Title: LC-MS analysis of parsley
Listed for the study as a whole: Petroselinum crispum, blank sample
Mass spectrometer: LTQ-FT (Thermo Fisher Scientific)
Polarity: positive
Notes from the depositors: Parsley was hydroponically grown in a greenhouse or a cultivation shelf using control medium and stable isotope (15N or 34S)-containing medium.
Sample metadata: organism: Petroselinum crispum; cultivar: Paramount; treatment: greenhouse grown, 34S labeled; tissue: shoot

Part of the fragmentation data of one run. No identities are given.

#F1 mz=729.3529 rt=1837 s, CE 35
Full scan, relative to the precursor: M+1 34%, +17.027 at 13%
mz,intensity
568.3229,100
420.4147,93
648.5499,77
567.6924,57
549.6223,57
348.1178,54
419.2374,53
712.2261,42
626.3072,40
365.3163,35
598.9854,34
406.4338,29
597.7043,26
351.0226,23

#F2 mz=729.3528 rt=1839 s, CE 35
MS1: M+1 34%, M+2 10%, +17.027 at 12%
mz,intensity
419.0750,100
566.6012,99
365.1875,63
567.2692,58
710.8595,46
332.9362,24
347.1375,20
699.2377,19
576.7754,15
346.1644,13
364.1113,13
321.0849,13
614.0844,12
216.0640,11

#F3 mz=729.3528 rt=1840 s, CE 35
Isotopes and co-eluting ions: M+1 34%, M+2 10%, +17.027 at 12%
mz,intensity
420.1373,100
567.7885,89
297.1363,84
588.3165,77
418.9891,75
538.3361,60
712.0668,60
310.9671,57
579.0500,53
365.3154,46
305.1323,36
610.1104,34
385.2757,34
272.2830,32

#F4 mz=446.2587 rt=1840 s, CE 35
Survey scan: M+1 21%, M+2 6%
mz,intensity
239.0741,100
133.0726,3

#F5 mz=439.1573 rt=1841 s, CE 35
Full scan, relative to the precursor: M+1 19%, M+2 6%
mz,intensity
277.0670,100
421.2528,30
394.7598,17
259.2614,13
420.2378,12
248.0743,10
430.2279,9
403.3925,9
395.4094,9
429.5161,9
407.3064,8
402.1570,7
295.2452,6
309.1726,6

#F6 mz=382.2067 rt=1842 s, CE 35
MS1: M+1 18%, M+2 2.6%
mz,intensity
167.0296,100
364.2332,44
311.2327,33
328.8887,22
346.4008,21
328.0960,18
347.0180,14
191.0803,13
219.8528,7
185.0732,6
336.1668,5
138.9337,5
192.2368,4
121.0657,4

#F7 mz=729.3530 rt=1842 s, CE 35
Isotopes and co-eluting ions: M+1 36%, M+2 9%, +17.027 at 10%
mz,intensity
567.8996,100
699.7089,30
712.3813,28
419.4499,17
517.4006,15
613.2605,12
492.1392,10
610.6416,9
303.0469,9
566.8482,8
348.1550,8
598.2715,6
550.3365,6
359.2759,6

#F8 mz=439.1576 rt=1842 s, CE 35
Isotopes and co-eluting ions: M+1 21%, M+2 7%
mz,intensity
277.1958,100
421.2891,85
276.3145,27
393.1978,15
378.3858,14
430.0810,11
214.0710,11
324.1118,10
256.9987,10
429.3645,10
309.9873,10
419.9942,10
167.1439,9
398.2552,8

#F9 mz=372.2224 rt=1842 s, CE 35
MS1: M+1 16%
mz,intensity
164.9781,100
132.9552,3

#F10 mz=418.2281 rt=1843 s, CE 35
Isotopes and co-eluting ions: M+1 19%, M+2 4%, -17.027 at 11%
mz,intensity
240.1533,100
239.1031,74
402.0410,15
401.1675,11
359.2368,4

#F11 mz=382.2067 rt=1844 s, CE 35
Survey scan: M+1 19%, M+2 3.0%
mz,intensity
364.0915,100
166.9609,50
220.0298,46
311.0714,34
371.8675,27
346.3793,25
309.9239,23
291.7608,22
222.1460,21
261.9813,21
365.3913,21
306.1759,21
236.0650,20
236.9671,17

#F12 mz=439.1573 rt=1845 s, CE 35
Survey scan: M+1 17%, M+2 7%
mz,intensity
277.0969,100
420.2799,24
397.9924,21
421.2348,21
259.2266,14
145.0434,11
354.0312,10
241.0583,10
202.2354,9
338.1489,8
329.1723,6
137.1606,6
347.1596,5
348.8349,5

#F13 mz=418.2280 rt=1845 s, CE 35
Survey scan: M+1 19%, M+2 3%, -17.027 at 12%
mz,intensity
240.1377,100
239.0578,70
401.8756,12
401.1029,6
359.0942,2

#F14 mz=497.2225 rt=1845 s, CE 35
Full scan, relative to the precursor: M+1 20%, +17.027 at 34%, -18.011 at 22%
mz,intensity
479.1701,100
335.2164,46
409.2232,23
298.8008,14
464.8156,13
166.9950,12
317.3685,11
248.2253,10
442.2814,9
226.2695,9
480.1017,9
368.7685,9
365.3247,8
374.2206,8

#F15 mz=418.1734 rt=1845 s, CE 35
mz,intensity
239.1247,100
400.8650,10

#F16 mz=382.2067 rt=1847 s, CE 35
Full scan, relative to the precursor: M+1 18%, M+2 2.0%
mz,intensity
167.0397,100
364.3996,83
346.1475,56
335.1177,21
293.0858,17
339.9545,16
235.9222,15
328.2865,13
187.1609,11
338.0875,10
163.0814,10
317.2753,9
269.2449,9
321.9134,9

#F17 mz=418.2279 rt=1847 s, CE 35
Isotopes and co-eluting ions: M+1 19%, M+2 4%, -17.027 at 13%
mz,intensity
240.2307,100
239.1281,67
402.0063,12
401.3827,8

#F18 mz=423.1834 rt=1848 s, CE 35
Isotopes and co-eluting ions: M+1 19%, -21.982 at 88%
mz,intensity
261.1467,100
262.1505,3

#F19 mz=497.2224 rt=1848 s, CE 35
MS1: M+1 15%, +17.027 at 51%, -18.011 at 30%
mz,intensity
479.1167,100
317.2820,76
335.0804,63
167.1376,26
299.0718,25
461.0672,22
295.2528,18
281.2065,16
416.8447,15
297.0682,14
201.0996,13
437.0987,13
453.0341,12
185.2348,9

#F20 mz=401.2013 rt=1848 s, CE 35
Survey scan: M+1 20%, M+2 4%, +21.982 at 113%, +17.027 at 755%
mz,intensity
383.3016,100
340.7961,69
320.1824,30
203.0987,29
324.1014,26
151.1312,17
334.1771,17
260.8920,16
337.1963,16
384.1966,15
316.1077,13
343.0979,13
287.2342,13
288.2719,13

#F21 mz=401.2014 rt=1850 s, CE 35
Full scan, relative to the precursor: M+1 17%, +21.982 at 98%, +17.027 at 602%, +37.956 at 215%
mz,intensity
281.1669,100
383.2169,96
189.9970,88
225.2565,68
354.1179,60
314.9062,57
154.9640,52
257.9890,48
383.9610,46
382.2976,46
205.1465,40
152.9076,38
309.3495,30
286.2956,28

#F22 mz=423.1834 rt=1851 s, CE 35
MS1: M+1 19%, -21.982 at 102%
mz,intensity
261.1329,100
262.2065,3

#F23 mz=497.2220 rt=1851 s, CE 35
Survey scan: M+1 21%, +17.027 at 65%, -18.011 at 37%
mz,intensity
479.1202,100
317.0507,35
299.1577,31
335.2001,30
182.9207,14
407.3174,12
435.9146,11
281.0067,10
488.7398,9
203.1897,7
461.1293,7
166.9847,6
431.3602,6
369.8209,6

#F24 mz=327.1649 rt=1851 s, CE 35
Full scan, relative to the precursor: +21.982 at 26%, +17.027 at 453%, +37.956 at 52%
mz,intensity
309.0348,100
251.0787,42
133.0420,36
271.2502,29
270.2097,28
215.1033,25
281.0843,22
297.9067,19
233.0459,18
269.1054,17
291.1179,15
176.9989,12
174.9855,12
229.2194,12

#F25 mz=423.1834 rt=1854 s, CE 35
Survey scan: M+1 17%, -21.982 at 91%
mz,intensity
261.1676,100
262.2682,3

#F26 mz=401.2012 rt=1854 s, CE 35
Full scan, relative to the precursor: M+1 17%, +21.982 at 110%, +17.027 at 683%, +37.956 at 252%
mz,intensity
355.1033,100
239.0329,68
238.2818,60
221.2361,56
269.1893,48
135.1408,43
382.9672,37
268.0186,32
364.9861,30
157.1443,30
391.7788,30
246.1859,27
386.3420,26
233.2560,24

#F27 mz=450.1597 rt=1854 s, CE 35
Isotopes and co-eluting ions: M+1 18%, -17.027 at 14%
mz,intensity
300.9447,100
294.8760,100
432.4375,57
259.0263,36
312.1645,33
139.0732,29
317.9702,28
149.9318,26
288.1896,19
327.0110,17
242.0646,15
440.9236,10
240.9507,10
379.3719,10

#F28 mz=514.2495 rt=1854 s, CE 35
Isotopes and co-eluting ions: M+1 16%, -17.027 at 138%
mz,intensity
496.1404,100
338.7864,77
429.2505,42
411.4336,29
369.4405,26
249.2148,25
247.2276,24
439.2562,22
444.9208,21
266.0748,20
460.6655,17
267.0699,17
449.2092,17
352.4052,16

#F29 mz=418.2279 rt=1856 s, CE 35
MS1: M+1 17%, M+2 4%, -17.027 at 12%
mz,intensity
239.1122,100
400.8059,11

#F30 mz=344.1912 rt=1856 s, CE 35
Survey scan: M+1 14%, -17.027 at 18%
mz,intensity
164.9900,100
326.7684,28
103.0347,4

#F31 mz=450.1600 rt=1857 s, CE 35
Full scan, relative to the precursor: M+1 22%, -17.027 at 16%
mz,intensity
300.9352,100
432.4065,44
317.8226,37
270.3104,30
312.2089,28
242.2194,26
441.0657,24
295.2202,21
327.0622,20
239.0289,19
139.0511,18
321.1772,15
150.0796,14
277.0177,13

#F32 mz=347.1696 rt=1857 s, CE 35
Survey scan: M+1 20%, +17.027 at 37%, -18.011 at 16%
mz,intensity
337.6621,100
185.0511,61
139.1232,43
115.9703,38
328.8706,27
166.9976,27
315.1025,26
338.2822,20
285.3018,20
157.1156,13
287.1737,7
289.2393,7
120.9984,4
165.1292,3

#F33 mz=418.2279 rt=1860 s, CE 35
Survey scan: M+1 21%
mz,intensity
239.1320,100
401.0397,9
400.4039,2

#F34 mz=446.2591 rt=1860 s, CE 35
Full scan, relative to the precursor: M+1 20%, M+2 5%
mz,intensity
239.1107,100
133.0429,3

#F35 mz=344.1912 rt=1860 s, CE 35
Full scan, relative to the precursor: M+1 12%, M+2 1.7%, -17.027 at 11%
mz,intensity
164.9993,100
326.7378,27
102.9889,4
326.0691,3

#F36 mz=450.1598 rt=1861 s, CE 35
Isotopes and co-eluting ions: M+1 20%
mz,intensity
300.9208,100
432.2943,58
258.8335,50
295.1724,34
437.7396,34
312.3083,33
319.2233,26
253.0459,22
288.1311,22
327.2111,20
402.4394,18
317.9616,17
308.2721,14
217.1419,13

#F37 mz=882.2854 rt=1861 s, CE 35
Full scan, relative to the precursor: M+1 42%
mz,intensity
749.4797,100
558.3101,60
449.0525,57
864.4194,56
518.2317,50
684.9886,36

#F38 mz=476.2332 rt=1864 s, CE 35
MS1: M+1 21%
mz,intensity
165.0562,100
326.7652,27
308.0330,3
326.0254,3
458.0749,2

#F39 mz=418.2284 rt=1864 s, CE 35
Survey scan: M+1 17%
mz,intensity
239.0692,100
400.7880,11

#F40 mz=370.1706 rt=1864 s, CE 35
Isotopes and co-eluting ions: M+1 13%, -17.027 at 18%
mz,intensity
352.2170,100
334.9043,89
352.9882,62
190.0344,35
299.0015,30
316.9963,23
189.1458,23
334.1737,18
208.0282,7
341.8545,5
268.0044,4
333.3183,3
217.9053,3
281.1477,3

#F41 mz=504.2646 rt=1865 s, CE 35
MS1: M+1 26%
mz,intensity
164.9720,100
486.2144,13
326.7516,5
468.2213,4
321.2122,3
170.0577,3
309.2919,2

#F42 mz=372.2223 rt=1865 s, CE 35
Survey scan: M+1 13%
mz,intensity
165.0081,100
133.0261,3
354.1006,3

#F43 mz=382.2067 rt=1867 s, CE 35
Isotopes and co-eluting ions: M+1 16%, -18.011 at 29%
mz,intensity
167.1372,100
292.8539,71
137.0799,49
364.3747,40
148.9823,29
328.9101,24
346.6897,20
274.9410,11
310.9559,9
328.1584,7
133.0583,7
130.9862,6
215.1288,5
365.1432,4

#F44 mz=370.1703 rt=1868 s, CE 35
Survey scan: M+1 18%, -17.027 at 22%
mz,intensity
352.7698,100
335.0374,74
299.0804,14
190.2045,13
351.7895,10
317.3187,10
189.0692,10
280.9240,4
334.1524,4
208.1547,4
312.3704,3
361.2141,2
204.2475,2

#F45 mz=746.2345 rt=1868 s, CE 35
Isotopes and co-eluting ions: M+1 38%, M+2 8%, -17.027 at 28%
mz,intensity
260.9229,100
388.9352,12
450.8654,11
370.8443,9
414.9774,9
674.4844,8
311.1344,8
396.8596,8
287.0326,8
710.6370,7
416.8683,7
727.7516,6
562.6387,5
580.4229,5

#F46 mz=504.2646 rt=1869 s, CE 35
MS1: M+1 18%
mz,intensity
165.0052,100
486.2894,14
326.7250,5
342.1313,4
169.9359,3
339.1121,3
375.0951,3
321.0041,3
357.1122,3

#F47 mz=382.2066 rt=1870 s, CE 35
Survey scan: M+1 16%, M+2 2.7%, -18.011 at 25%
mz,intensity
166.9313,100
293.1880,41
136.9432,36
149.0386,16
220.1313,10
328.9167,10
133.0551,6
311.2903,5
275.0522,4
328.1846,4
151.0331,3
363.6812,3
160.9739,2
120.9573,2

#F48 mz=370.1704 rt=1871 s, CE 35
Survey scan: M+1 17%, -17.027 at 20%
mz,intensity
335.0129,100
352.9226,99
352.1425,43
316.9139,21
298.9681,20
190.0910,11
173.0883,6
361.2491,4
245.1039,4
328.1458,3
347.9021,3
324.2620,3
310.3235,3
148.9989,3

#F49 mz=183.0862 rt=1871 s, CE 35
mz,intensity
164.9731,100
146.9273,61
128.9045,10
141.9571,8
99.0139,3
110.9594,3
155.0662,2

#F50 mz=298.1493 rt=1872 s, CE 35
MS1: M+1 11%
mz,intensity
280.9819,100
280.1929,36
270.1178,4
242.0531,4
136.0461,3
162.9286,3
238.1046,3
255.1576,2

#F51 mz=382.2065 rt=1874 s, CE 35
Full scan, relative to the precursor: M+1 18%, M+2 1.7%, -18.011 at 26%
mz,intensity
166.8911,100
293.0263,49
137.0982,23
364.2102,23
328.7646,18
149.0533,16
220.2128,14
365.0041,6
131.0152,5
373.3522,4
184.8405,4
311.0442,4
133.0388,3
275.0635,3

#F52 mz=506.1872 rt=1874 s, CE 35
mz,intensity
165.0517,100
146.9931,68
308.8268,60
326.7244,58
488.3625,30
324.8727,29
344.1697,23
323.2071,18
325.9290,15
377.1977,12
313.1907,12
263.1420,11
341.1248,11
470.3219,10

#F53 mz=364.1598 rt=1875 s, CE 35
mz,intensity
167.0971,100
346.1283,44
327.8885,24
202.1029,21
349.2918,14
304.0196,12
131.0008,11
344.9884,8
283.2589,8
311.1046,8
296.2721,7
183.1283,7
261.9950,7
184.0724,7

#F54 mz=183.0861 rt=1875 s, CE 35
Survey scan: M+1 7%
mz,intensity
165.0116,100
146.9119,65
129.0126,10
142.0068,8
111.0088,4
68.9313,3
155.1066,3
141.1358,3
98.9297,3
122.9874,2
137.0009,2

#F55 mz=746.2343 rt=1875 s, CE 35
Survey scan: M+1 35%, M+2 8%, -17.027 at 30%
mz,intensity
260.9912,100
406.8262,8
389.0936,7
450.8141,7
311.1906,7
674.7028,6
287.1596,6
562.8901,6
371.2070,5
580.9004,4
416.9301,4
728.3272,4
414.8366,4
303.0568,3

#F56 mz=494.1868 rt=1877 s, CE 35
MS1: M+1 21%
mz,intensity
320.8964,100
338.8668,62
314.2102,28
300.9966,22
162.9318,21
204.8768,17
313.1633,16
265.1094,16
320.0032,14
247.1107,11
476.1337,10
229.1535,10
187.1327,9
315.3018,8

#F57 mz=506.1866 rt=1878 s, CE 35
mz,intensity
165.0467,100
146.9287,69
326.6882,65
309.0170,53
324.9710,24
488.2954,21
344.0592,15
323.1578,10
326.0311,9
341.1013,9
263.2312,8
308.1823,8
313.2032,7
470.2283,7

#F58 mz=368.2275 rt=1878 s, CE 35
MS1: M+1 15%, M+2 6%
mz,intensity
252.0984,100
206.1114,85
350.1301,77
333.0120,47
204.1528,47
296.8471,35
350.9767,32
189.1651,32
340.4169,21
327.2711,21
332.2981,19
160.0956,18
314.8718,16
234.9560,14

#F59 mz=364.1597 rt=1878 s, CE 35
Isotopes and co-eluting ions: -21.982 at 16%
mz,intensity
167.0515,100
202.1307,55
346.2207,34
184.0818,17
328.2818,15
332.2174,10
130.9936,8
362.1168,7
148.0165,7
235.2762,7
200.0510,7
319.0749,7
354.8081,6
193.2152,5

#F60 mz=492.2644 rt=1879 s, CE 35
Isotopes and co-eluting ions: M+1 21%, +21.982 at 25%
mz,intensity
313.1822,100
474.7464,7

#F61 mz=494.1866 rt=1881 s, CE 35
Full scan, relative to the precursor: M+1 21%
mz,intensity
320.8951,100
338.8070,63
300.9726,25
162.9164,22
314.2150,15
265.1982,15
247.1169,13
205.0521,12
186.9660,10
302.9273,9
229.0263,9
313.2311,8
319.6915,7
144.9398,7

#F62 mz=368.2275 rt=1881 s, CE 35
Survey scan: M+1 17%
mz,intensity
350.2432,100
252.1032,76
206.1204,75
204.2436,52
153.0005,48
350.9236,46
333.0024,45
332.2728,41
205.2313,35
163.0144,24
340.3638,21
296.9749,19
327.3252,17
322.2756,14

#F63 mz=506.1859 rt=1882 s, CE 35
mz,intensity
165.0663,100
146.9883,73
308.9342,64
326.9521,46
324.9779,39
326.2350,36
488.4028,23
344.1903,17
313.1910,12
322.9906,9
340.9866,8
359.2049,8
470.2574,6
175.0836,5

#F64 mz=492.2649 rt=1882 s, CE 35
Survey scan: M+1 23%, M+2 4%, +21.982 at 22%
mz,intensity
313.2486,100
474.6653,8

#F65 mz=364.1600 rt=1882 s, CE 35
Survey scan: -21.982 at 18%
mz,intensity
167.0625,100
345.9979,27
202.0682,17
319.1304,9
321.2065,7
347.0397,6
328.0270,6
324.3644,4
328.6982,4
258.1513,4
320.1617,3
290.0182,3
184.0368,3
192.0869,3

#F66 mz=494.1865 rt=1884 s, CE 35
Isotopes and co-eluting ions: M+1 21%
mz,intensity
320.9600,100
338.9634,63
300.8224,31
162.8956,22
320.1337,21
265.0195,20
247.0415,16
204.9928,16
338.1499,11
476.5638,10
187.0336,9
229.1238,9
144.9893,9
302.9183,9

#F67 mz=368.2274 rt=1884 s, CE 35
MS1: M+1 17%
mz,intensity
206.1545,100
332.9276,88
204.2230,86
252.1173,69
153.0999,63
135.1140,61
332.2029,58
205.1101,54
314.9858,42
314.0790,32
170.9421,27
162.9338,26
340.3452,25
296.9005,24

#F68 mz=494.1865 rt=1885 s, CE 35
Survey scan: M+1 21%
mz,intensity
321.9424,100
320.8270,99
339.8972,80
338.8313,71
162.8655,31
301.9096,29
266.1429,22
301.0146,20
248.0168,19
205.0927,18
477.6641,17
145.0053,13
188.1355,12
265.0895,12

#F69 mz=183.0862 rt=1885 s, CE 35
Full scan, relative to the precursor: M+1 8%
mz,intensity
165.0091,100
146.9996,64
129.0280,12
141.8988,8
68.9748,5
111.0156,4
98.9254,3

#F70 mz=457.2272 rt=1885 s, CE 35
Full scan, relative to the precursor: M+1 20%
mz,intensity
439.0653,100
421.2966,11
325.1922,8
287.0817,6
440.0370,6
448.2751,6
413.1413,5
446.2037,4
355.0152,3
339.2084,3
236.1200,3
436.3140,3
410.8276,3
263.2184,3

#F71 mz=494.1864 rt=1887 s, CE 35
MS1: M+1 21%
mz,intensity
321.8510,100
320.9041,80
339.9373,64
338.7632,49
301.9487,27
266.0995,26
162.9353,25
248.1248,22
300.9857,17
477.5202,16
206.1708,15
320.2258,15
163.8974,13
205.0132,13

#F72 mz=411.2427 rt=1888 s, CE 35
mz,intensity
395.1788,100
251.2043,25
367.2061,21
381.3068,8
363.6667,8
301.1298,8
353.2661,7
361.6924,7
266.1315,7
190.2151,7
397.0171,7
325.3687,6
349.3076,6
338.0989,5

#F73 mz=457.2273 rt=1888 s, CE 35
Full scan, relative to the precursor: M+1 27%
mz,intensity
439.2448,100
440.2785,17
325.0387,12
295.0210,10
276.0688,9
413.3238,6
259.2476,6
384.7477,5
260.1422,4
306.8947,4
447.8822,3
293.9613,3
163.1152,3
425.0650,3

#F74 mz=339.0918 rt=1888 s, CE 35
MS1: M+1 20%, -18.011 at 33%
mz,intensity
321.0990,100
303.2409,12
293.0186,6
162.9748,5
285.1652,4
236.9131,4
307.0998,3
295.2391,3
207.0678,3
321.8640,3
176.9932,3
251.1550,2

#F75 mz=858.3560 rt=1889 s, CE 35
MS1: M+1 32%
mz,intensity
839.9113,100
678.3171,71
729.0331,69
379.0147,67
662.8173,65
711.7081,45
794.8836,45
573.1180,43
355.3820,41
384.1177,33
425.0234,28

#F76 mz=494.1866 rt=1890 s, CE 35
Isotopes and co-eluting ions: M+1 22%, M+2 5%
mz,intensity
321.9749,100
339.9317,82
321.0327,59
338.9173,47
162.8706,35
301.8760,34
266.0511,29
300.9160,25
248.1458,23
205.9723,19
477.2091,17
163.9376,13
280.1425,11
205.0494,10

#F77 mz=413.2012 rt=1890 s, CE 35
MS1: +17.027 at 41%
mz,intensity
395.4073,100
383.0255,23
332.1965,17
259.1621,15
369.2700,15
326.0693,14
301.3180,13
253.7552,12
338.1919,12
206.8997,11
272.9753,10
281.1602,9
339.3422,9
182.0592,8

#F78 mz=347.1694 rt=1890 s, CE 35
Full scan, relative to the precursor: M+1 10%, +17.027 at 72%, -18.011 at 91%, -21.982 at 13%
mz,intensity
329.1642,100
185.0701,10
337.7058,6
167.0638,5
138.9747,4
303.2240,4
184.0655,3
287.1649,3

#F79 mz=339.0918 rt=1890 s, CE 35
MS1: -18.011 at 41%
mz,intensity
321.1036,100
302.7346,4
311.0249,4
297.2720,4
292.9627,3
329.7546,2
158.9279,2
201.0879,2
280.2166,2
277.2490,2

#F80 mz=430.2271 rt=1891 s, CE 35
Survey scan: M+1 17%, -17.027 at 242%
mz,intensity
338.8792,100
321.0294,35
411.8968,28
320.1791,23
267.9925,19
222.9915,17
383.9492,15
375.7684,15
160.0137,11
303.0264,10
233.1772,9
147.1179,9
370.7665,9
364.0756,9

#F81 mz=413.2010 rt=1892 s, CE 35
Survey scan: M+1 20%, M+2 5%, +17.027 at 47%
mz,intensity
395.1672,100
367.9093,21
367.1588,13
251.0745,11
369.1357,11
397.1227,10
297.2238,10
279.3508,9
355.8469,9
201.2328,8
265.9584,8
301.1434,8
338.1448,7
253.7209,7

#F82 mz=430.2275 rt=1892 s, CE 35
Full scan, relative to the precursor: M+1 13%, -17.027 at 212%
mz,intensity
338.8600,100
320.7477,61
412.2205,51
159.9341,15
411.4957,14
413.1361,10
223.1231,10
384.0448,9
421.2445,9
268.1577,8
394.8074,7
162.8343,6
145.0653,6
393.8427,6

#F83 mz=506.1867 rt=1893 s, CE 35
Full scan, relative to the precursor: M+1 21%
mz,intensity
165.0487,100
326.8149,87
165.9471,83
309.9907,82
146.9740,74
147.8963,69
489.1221,60
308.7532,51
325.9212,34
309.3772,28
345.2494,27
324.9008,23
490.0290,14
477.3338,11

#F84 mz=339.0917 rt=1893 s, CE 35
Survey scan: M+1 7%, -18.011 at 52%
mz,intensity
321.1807,100
303.0184,21
162.9432,9
251.1555,8
293.3533,7
177.0290,7
278.9035,6
130.9208,5
311.1802,4
277.0003,4
297.2653,4
285.2016,3
295.3546,3
283.0881,3

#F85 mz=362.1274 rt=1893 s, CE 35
mz,intensity
344.2837,100
316.1984,86
182.9971,67
345.1570,50
300.0004,8
281.2445,8
136.8588,8
253.2519,7
306.1118,7
200.0169,6
276.7346,5
317.3175,5
195.9685,5
348.1009,4

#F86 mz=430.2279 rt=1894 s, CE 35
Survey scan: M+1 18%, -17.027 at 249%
mz,intensity
338.9922,100
320.7374,64
412.2643,50
338.1169,21
411.6585,16
222.9921,15
268.0826,13
250.1447,13
384.1034,10
412.9751,8
319.9783,5
418.4069,4
236.8870,4
353.1446,4

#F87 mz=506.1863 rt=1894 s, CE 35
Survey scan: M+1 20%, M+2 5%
mz,intensity
164.9804,100
309.9861,59
146.9209,55
165.9455,54
308.8760,47
148.0726,40
489.2823,37
325.0250,34
345.0893,32
472.0822,7
389.1867,6
490.3489,5
331.3676,5
453.9940,5

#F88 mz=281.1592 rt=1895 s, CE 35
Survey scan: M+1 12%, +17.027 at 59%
mz,intensity
263.2275,100
161.9384,60
235.1014,38
245.1170,26
135.9730,17
266.2210,17
253.1704,15
118.9565,13
120.0522,12
265.0634,10
191.0011,7
237.0858,7
238.9290,7
159.9312,7

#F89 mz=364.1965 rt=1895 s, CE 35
mz,intensity
167.0752,100
346.1729,90
328.3195,12
320.1019,4
202.0464,4
292.7863,4
341.3327,3
347.2666,3
272.1472,3
311.1071,3
189.7963,2
319.1044,2
214.9384,2
318.3223,2

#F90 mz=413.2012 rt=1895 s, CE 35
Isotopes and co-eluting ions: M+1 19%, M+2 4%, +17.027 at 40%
mz,intensity
396.2920,100
355.1192,27
120.9873,20
395.6795,19
294.9087,13
252.1771,13
368.2485,11
234.7478,9
255.2433,7
216.9951,7
398.8397,7
166.0155,7
148.0835,6
131.9581,5

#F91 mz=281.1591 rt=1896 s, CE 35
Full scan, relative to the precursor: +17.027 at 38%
mz,intensity
263.2179,100
162.0346,82
235.1336,61
253.0000,34
265.0972,30
109.0614,27
118.8494,17
245.0318,16
135.8964,15
207.0493,14
151.0315,12
126.9673,11
220.9775,11
175.1557,11
